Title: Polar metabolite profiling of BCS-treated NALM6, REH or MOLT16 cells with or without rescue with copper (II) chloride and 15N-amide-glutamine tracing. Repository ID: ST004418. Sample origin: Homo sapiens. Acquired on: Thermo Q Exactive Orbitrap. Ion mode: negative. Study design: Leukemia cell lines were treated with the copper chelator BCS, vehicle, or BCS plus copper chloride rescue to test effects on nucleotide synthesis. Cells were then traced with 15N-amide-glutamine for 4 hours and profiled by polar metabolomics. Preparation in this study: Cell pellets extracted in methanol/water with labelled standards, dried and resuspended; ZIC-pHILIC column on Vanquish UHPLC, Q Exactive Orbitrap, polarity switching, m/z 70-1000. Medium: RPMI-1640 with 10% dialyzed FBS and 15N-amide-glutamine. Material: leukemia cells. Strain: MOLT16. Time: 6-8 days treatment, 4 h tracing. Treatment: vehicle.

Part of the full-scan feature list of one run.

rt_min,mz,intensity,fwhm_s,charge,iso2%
2.44,584.111,1.7e5,18,-,-
2.47,132.058,1.6e6,7,-,-
2.47,107.063,1.3e6,10,-,-
2.47,148.053,1.1e6,9,-,-
2.47,171.069,8.8e5,7,-,-
2.47,120.058,8.6e5,7,-,-
2.47,134.038,8.4e5,12,-,-
2.47,163.064,8.2e5,9,-,-
2.47,117.048,8.1e5,7,-,-
2.47,145.054,7.9e5,7,-,-
2.47,130.043,7.1e5,12,-,-
2.47,134.050,7.0e5,16,-,-
2.47,157.053,6.9e5,7,-,-
2.47,118.043,6.9e5,7,-,-
2.47,131.038,6.8e5,7,-,-
2.47,122.026,6.6e5,40,-,-
2.47,133.054,6.5e5,13,-,-
2.47,175.064,5.9e5,7,-,-
2.47,497.094,5.7e5,5,1,5
2.47,147.069,5.6e5,7,-,-
2.47,105.047,5.6e5,22,-,-
2.47,159.069,5.3e5,6,-,-
2.47,257.982,5.2e5,4,-,-
2.47,150.069,5.2e5,12,-,-
2.47,259.034,4.9e5,6,-,-
2.47,119.027,4.9e5,10,-,-
2.47,179.059,4.5e5,7,-,-
2.47,160.053,4.4e5,7,-,-
2.47,177.079,4.2e5,7,-,-
2.47,202.075,4.1e5,7,-,-
2.47,201.079,3.8e5,6,-,-
2.47,187.064,3.8e5,9,-,-
2.47,189.079,3.7e5,7,-,-
2.47,112.042,3.6e5,24,-,-
2.47,139.053,3.6e5,44,-,-
2.47,123.022,3.5e5,10,-,-
2.47,146.074,3.3e5,7,-,-
2.47,140.037,2.8e5,21,-,-
2.47,94.030,2.8e5,21,-,-
2.47,172.053,2.8e5,6,-,-
2.47,178.064,2.6e5,6,-,-
2.47,138.069,2.5e5,10,-,-
2.47,191.059,2.4e5,7,-,-
2.47,229.024,2.3e5,5,-,-
2.47,152.037,2.3e5,82,-,-
2.47,228.090,2.3e5,4,-,-
2.47,146.038,2.3e5,16,-,-
2.47,166.063,2.2e5,22,-,-
2.47,173.048,2.2e5,9,-,-
2.47,283.095,2.1e5,4,-,-
2.47,230.105,2.1e5,4,-,-
2.47,515.982,1.8e5,11,-,-
2.47,206.058,1.7e5,16,-,-
2.47,119.063,1.7e5,9,-,-
2.47,282.112,1.7e5,4,-,-
2.47,246.100,1.6e5,4,-,-
2.47,230.069,1.6e5,4,-,-
2.47,232.085,1.6e5,4,-,-
2.47,244.085,1.6e5,4,-,-
2.47,231.090,1.6e5,3,-,-
2.47,278.013,1.6e5,6,-,-
2.47,243.101,1.5e5,7,-,-
2.47,225.091,1.5e5,4,-,-
2.47,238.050,1.4e5,7,-,-
2.49,274.003,8.6e5,6,1,-
2.49,167.048,6.3e5,18,-,-
2.49,162.069,5.1e5,7,-,-
2.49,122.038,5.0e5,68,-,-
2.49,153.024,4.0e5,15,-,-
2.49,186.080,3.8e5,4,-,-
2.49,144.058,3.1e5,9,-,-
2.49,253.047,3.0e5,5,-,-
2.49,172.064,2.8e5,6,-,-
2.49,174.068,2.1e5,6,-,-
2.49,561.149,1.7e5,9,-,-
2.49,491.107,1.4e5,6,-,-
2.51,147.058,8.0e5,29,-,-
2.51,106.018,2.0e5,16,-,-
2.51,383.977,1.9e5,15,-,-
2.56,381.982,1.8e6,15,1,-
2.56,137.026,1.8e5,15,-,-
2.56,829.581,1.8e5,9,-,-
2.59,112.990,1.5e5,10,-,-
2.61,182.988,7.5e5,19,-,-
2.61,135.016,5.0e5,9,-,-
2.61,591.159,1.9e5,12,-,-
2.61,426.955,1.8e5,5,-,-
2.64,461.042,2.3e6,34,-,-
2.64,137.037,6.4e5,66,-,-
2.64,177.032,2.1e5,49,-,-
2.64,192.068,2.0e5,19,-,-
2.64,139.025,2.0e5,15,-,-
2.64,140.048,1.8e5,9,-,-
2.66,107.026,2.6e5,22,-,-
2.66,178.985,2.4e5,7,-,-
2.66,96.009,2.0e5,98,-,-
2.66,122.004,1.9e5,9,-,-
2.66,210.024,1.6e5,16,-,-
2.66,200.003,1.6e5,30,-,-
2.69,364.062,1.6e6,22,-,-
2.69,135.053,8.7e5,16,-,-
2.69,261.938,7.6e5,13,-,-
2.69,135.054,5.4e5,10,-,-
2.69,462.045,5.3e5,22,1,-
2.69,95.025,4.7e5,25,-,-
2.69,107.038,4.4e5,19,-,-
2.69,277.084,3.1e5,15,-,-
2.69,179.992,1.9e5,40,-,-
2.71,109.042,1.9e6,62,-,-
2.71,91.030,1.2e6,25,-,-
2.71,92.026,7.4e5,6,-,-
2.71,110.038,4.4e5,6,-,-
2.73,413.943,4.1e5,18,-,-
2.73,101.061,2.8e5,37,-,-
2.73,178.985,1.9e5,6,-,-
2.73,151.041,1.5e5,32,-,-
2.76,247.073,1.1e6,19,1,-
2.76,126.013,7.1e5,16,-,-
2.76,219.078,6.2e5,25,-,-
2.76,310.003,3.2e5,16,-,-
2.76,365.065,2.6e5,28,-,-
2.76,128.010,2.3e5,12,-,-
2.78,170.011,4.8e5,16,-,-
2.78,135.017,2.9e5,7,-,-
2.78,522.084,2.2e5,28,1,-
2.78,179.058,1.9e5,6,-,-
2.78,135.067,1.7e5,10,-,-
2.86,144.032,4.0e5,24,-,-
2.86,84.009,2.7e5,25,-,-
2.86,152.048,2.6e5,6,-,-
2.86,151.007,2.5e5,16,-,-
2.86,179.058,2.5e5,6,-,-
2.86,178.985,2.3e5,18,-,-
2.86,171.989,2.2e5,29,-,-
2.86,143.073,1.9e5,40,-,-
2.86,232.925,1.7e5,4,-,-
2.86,225.053,1.6e5,7,-,-
2.86,201.079,1.4e5,6,-,-
2.88,122.004,2.2e5,40,-,-
2.88,148.989,1.6e5,7,-,-
2.88,201.983,1.4e5,19,-,-
2.91,552.094,3.1e5,34,1,-
2.91,577.090,2.3e5,14,-,-
2.91,166.986,1.9e5,52,-,-
2.93,415.008,1.4e5,24,1,-
2.93,100.041,4.8e5,21,-,-
2.93,136.055,4.5e5,12,-,-
2.93,407.002,4.2e5,27,-,-
2.93,548.063,2.9e5,12,-,-
2.96,224.979,3.5e5,11,-,-
2.96,181.063,2.8e5,27,-,-
2.96,116.037,2.2e5,27,-,-
2.96,190.056,1.8e5,22,-,-
2.98,145.054,7.2e5,7,-,-
2.98,171.069,6.3e5,7,-,-
2.98,353.050,3.8e5,11,1,-
2.98,159.069,3.7e5,7,-,-
2.98,172.959,3.6e5,22,-,-
2.98,162.069,3.6e5,22,-,-
2.98,189.079,3.4e5,6,-,-
2.98,179.057,3.2e5,6,-,-
2.98,202.075,3.0e5,6,-,-
2.98,177.080,2.9e5,6,-,-
2.98,178.064,2.4e5,7,-,-
2.98,144.058,2.4e5,7,-,-
2.98,154.949,2.4e5,6,-,-
2.98,135.068,2.4e5,7,-,-
2.98,149.048,2.3e5,7,-,-
2.98,174.069,2.3e5,9,-,-
2.98,166.063,2.2e5,9,-,-
2.98,172.064,2.2e5,7,-,-
2.98,193.074,1.9e5,6,-,-
2.98,191.059,1.8e5,7,-,-
2.98,299.041,1.8e5,13,-,-
2.98,119.063,1.8e5,34,-,-
2.98,243.101,1.6e5,4,-,-
2.98,232.085,1.6e5,4,-,-
2.98,232.926,1.5e5,3,-,-
2.98,257.117,1.4e5,4,-,-
3.01,121.031,1.5e6,24,-,-
3.01,366.971,1.1e6,15,-,-
3.01,339.030,1.1e6,20,-,-
3.01,397.948,8.6e5,28,-,-
3.01,223.986,6.7e5,34,-,-
3.01,209.004,6.4e5,72,-,-
3.01,124.053,5.1e5,69,-,-
3.01,135.053,4.1e5,12,-,-
3.01,125.037,3.5e5,21,-,-
3.01,135.017,3.2e5,6,-,-
3.01,120.022,2.4e5,25,-,-
3.01,179.000,2.2e5,28,-,-
3.01,108.022,2.1e5,10,-,-
3.01,348.979,1.9e5,4,-,-
3.01,113.001,1.8e5,73,-,-
3.01,164.048,1.8e5,21,-,-
3.01,146.074,1.8e5,18,-,-
3.01,146.038,1.8e5,18,-,-
3.01,354.030,1.7e5,18,-,-
3.01,135.022,1.4e5,21,-,-
3.03,209.058,2.6e5,27,-,-
3.03,533.993,2.6e5,14,-,-
3.03,179.001,2.6e5,34,-,-
3.03,179.048,2.0e5,38,-,-
3.05,195.005,4.1e5,63,-,-
3.05,219.042,2.7e5,21,-,-
3.05,178.987,2.2e5,7,-,-
3.05,178.985,2.2e5,15,-,-
3.05,563.020,1.5e5,21,-,-
3.05,199.992,1.4e5,24,-,-
3.08,135.017,1.9e5,15,-,-
3.08,828.577,1.8e5,18,-,-
3.08,751.549,1.5e5,21,-,-
3.10,147.069,2.6e5,10,-,-
3.10,189.079,2.4e5,12,-,-
3.10,177.080,2.2e5,10,-,-
3.10,144.058,2.1e5,10,-,-
3.10,154.949,2.0e5,6,-,-
3.10,149.048,1.9e5,21,-,-
3.10,202.075,1.7e5,7,-,-
3.13,137.026,1.4e5,37,-,-
3.15,202.037,2.6e5,16,-,-
3.15,340.014,2.3e5,11,-,-
3.15,90.010,1.9e5,7,-,-
3.15,93.035,1.9e5,57,-,-
3.15,564.004,1.9e5,15,-,-
3.18,183.068,1.7e5,12,-,-
3.20,110.038,2.9e5,16,-,-
3.20,172.064,1.4e5,10,-,-
3.23,179.991,1.9e5,13,-,-
3.23,175.053,1.6e5,12,-,-
3.25,147.022,1.7e6,78,-,-
3.25,122.009,1.1e6,52,-,-
3.25,161.991,1.1e6,68,-,-
3.25,220.020,8.5e5,5,-,-
3.25,163.053,4.4e5,38,-,-
3.25,193.063,4.1e5,40,-,-
3.25,224.979,3.8e5,19,-,-
3.25,178.985,2.1e5,22,-,-
3.27,257.031,1.6e5,10,-,-
3.28,378.989,1.3e6,11,1,6
3.28,290.980,9.0e5,31,-,-
3.28,490.882,8.5e5,22,1,21
3.28,462.900,2.3e5,29,-,-
3.28,414.921,2.1e5,35,-,-
3.28,204.977,2.0e5,6,-,-
3.28,442.933,1.8e5,38,-,-
3.28,167.000,1.7e5,18,-,-
3.28,108.005,1.6e5,13,-,-
3.32,138.987,1.2e6,9,-,-
3.32,186.006,6.4e5,22,-,-
3.32,383.966,5.5e5,10,-,-
3.32,152.000,4.2e5,23,-,-
3.32,256.047,3.2e5,16,-,-
3.32,392.986,2.8e5,27,-,-
3.32,287.998,2.2e5,24,-,-
3.32,140.001,2.1e5,15,-,-
3.32,597.014,1.7e5,10,-,-
3.32,133.996,1.5e5,27,-,-
3.35,319.970,2.4e6,23,1,9
3.35,89.025,1.3e6,23,-,-
3.35,117.021,1.2e6,22,-,-
3.35,161.011,7.5e5,15,-,-
3.35,168.968,5.1e5,38,-,-
3.35,113.026,1.7e5,38,-,-
3.37,80.965,1.5e6,57,-,-
3.37,135.032,1.2e6,31,-,-
3.37,448.920,3.7e5,19,-,-
3.37,185.113,2.1e5,68,-,-
3.37,183.079,1.8e5,12,-,-
3.37,286.057,1.7e5,16,-,-
3.37,135.063,1.7e5,6,-,-
3.40,175.026,1.0e6,50,-,-
3.40,412.956,8.5e5,30,1,9
3.40,165.994,3.0e5,73,-,-
3.40,398.003,2.8e5,16,-,-
3.40,427.172,2.8e5,6,-,-
3.40,122.997,2.4e5,52,-,-
3.40,368.975,2.0e5,10,-,-
3.40,96.960,2.0e5,40,-,-
3.40,87.045,1.9e5,29,-,-
3.40,426.697,1.9e5,7,-,-
3.40,140.037,1.8e5,16,-,-
3.40,367.981,1.8e5,15,-,-
3.40,512.062,1.8e5,12,-,-
3.40,201.983,1.8e5,13,-,-
3.42,151.007,1.9e5,7,-,-
3.42,184.980,1.5e5,7,-,-
3.42,371.110,1.4e5,20,-,-
3.45,111.010,1.1e6,38,-,-
3.45,291.983,1.7e5,20,-,-
3.45,404.930,1.6e5,16,-,-
3.45,124.014,1.6e5,10,-,-
3.45,236.998,1.5e5,7,-,-
3.45,153.990,1.4e5,12,-,-
3.47,152.973,1.9e6,48,-,-
3.47,136.006,1.4e6,12,-,-
3.47,151.965,1.2e6,41,-,-
3.47,214.973,4.2e5,23,-,-
3.50,198.978,8.0e5,23,-,-
3.50,211.074,3.7e5,20,-,-
3.52,396.999,1.6e6,8,-,-
3.52,294.961,1.5e6,13,-,-
3.52,430.928,9.3e5,14,1,-
3.52,268.047,6.7e5,17,-,-
3.52,461.909,6.3e5,29,-,-
3.52,426.704,4.4e5,11,-,-
3.52,552.937,3.9e5,13,1,-
3.52,106.737,3.3e5,19,-,-
3.52,152.985,3.2e5,7,-,-
3.52,886.855,3.2e5,6,-,-
3.52,106.997,3.1e5,18,-,-
3.52,183.042,2.5e5,17,-,-
3.52,169.016,2.1e5,6,-,-
3.52,122.004,2.0e5,15,-,-
3.52,177.998,1.8e5,23,-,-
3.52,125.013,1.7e5,10,-,-
3.54,341.957,1.9e5,10,-,-
3.54,274.985,2.5e6,32,-,-
3.54,180.989,1.6e6,75,-,-
3.54,148.053,6.8e5,7,-,-
3.54,145.054,5.4e5,6,-,-
3.54,122.038,4.7e5,15,-,-
3.54,163.064,4.6e5,6,-,-
3.54,83.014,4.0e5,19,-,-
3.54,150.069,3.8e5,6,-,-
3.54,159.069,3.7e5,6,-,-
3.54,110.038,2.3e5,9,-,-
3.54,109.989,2.2e5,17,-,-
3.54,127.969,2.2e5,9,-,-
3.54,157.964,2.1e5,17,-,-
3.54,169.009,2.0e5,19,-,-
3.54,97.041,1.8e5,12,-,-
3.54,179.990,1.7e5,9,-,-
3.54,123.022,1.7e5,6,-,-
3.54,308.960,1.5e5,17,-,-
3.54,199.977,1.4e5,6,-,-
3.56,426.914,7.4e5,23,1,-
3.56,427.178,2.3e5,10,-,-
3.56,430.940,2.3e5,19,-,-
3.56,427.910,1.7e5,13,-,-
3.57,190.971,7.3e5,17,-,-
3.57,87.009,7.1e5,19,-,-
3.57,260.923,6.9e5,36,-,-
3.57,127.005,5.9e5,19,-,-
3.57,71.014,4.2e5,32,-,-
3.57,184.954,3.9e5,10,-,-
3.57,414.938,2.1e5,12,-,-
3.57,144.032,1.6e5,12,-,-
3.59,106.042,2.4e6,17,-,-
3.59,73.030,1.1e6,13,-,-
3.59,115.005,8.5e5,15,-,-
3.59,85.030,3.4e5,32,-,-
3.59,184.980,2.6e5,13,-,-
3.59,112.014,2.1e5,12,-,-
3.59,187.949,1.9e5,13,-,-
3.61,443.096,2.8e5,41,-,-
3.62,854.883,2.0e6,15,1,30
3.62,124.000,9.0e5,47,-,-
3.62,150.987,8.9e5,36,-,-
3.62,106.997,5.0e5,6,-,-
3.62,426.899,3.7e5,17,-,-
3.62,83.992,3.3e5,15,-,-
3.62,109.985,3.2e5,16,-,-
3.62,120.011,3.2e5,38,-,-
3.62,95.014,2.8e5,20,-,-
3.62,199.949,2.7e5,13,-,-
3.62,80.981,2.7e5,12,-,-
3.62,186.966,2.6e5,10,-,-
3.62,258.090,2.4e5,3,-,-
3.62,172.955,2.3e5,9,-,-
3.62,140.973,2.3e5,16,-,-
3.62,96.999,2.2e5,12,-,-
3.62,295.964,2.0e5,22,-,-
3.62,263.955,1.6e5,6,-,-
3.64,128.966,1.4e6,46,-,-
3.64,141.021,4.7e5,26,-,-
3.64,144.960,4.7e5,22,-,-
3.64,126.991,3.3e5,12,-,-
3.64,152.940,2.2e5,17,-,-
3.64,136.991,1.8e5,9,-,-
3.64,171.963,1.6e5,9,-,-
3.64,339.084,1.5e5,12,-,-
3.66,521.967,1.7e5,9,-,-
3.67,155.968,2.3e6,64,-,-
3.67,92.014,5.4e5,22,-,-
3.67,145.016,3.7e5,35,-,-
3.68,291.950,3.6e5,20,-,-
3.68,335.948,2.0e5,15,-,-
3.69,136.006,2.1e6,30,-,-
3.69,200.957,7.3e5,23,-,-
3.69,94.996,6.8e5,16,-,-
3.69,191.021,4.9e5,10,-,-
3.69,366.989,4.2e5,11,-,-
3.69,184.969,3.6e5,15,-,-
3.69,108.977,3.6e5,17,-,-
3.69,127.978,2.2e5,15,-,-
3.69,151.995,2.2e5,13,-,-
3.69,341.100,1.6e5,9,-,-
3.71,123.058,2.4e6,17,-,-
3.71,152.997,4.7e5,7,-,-
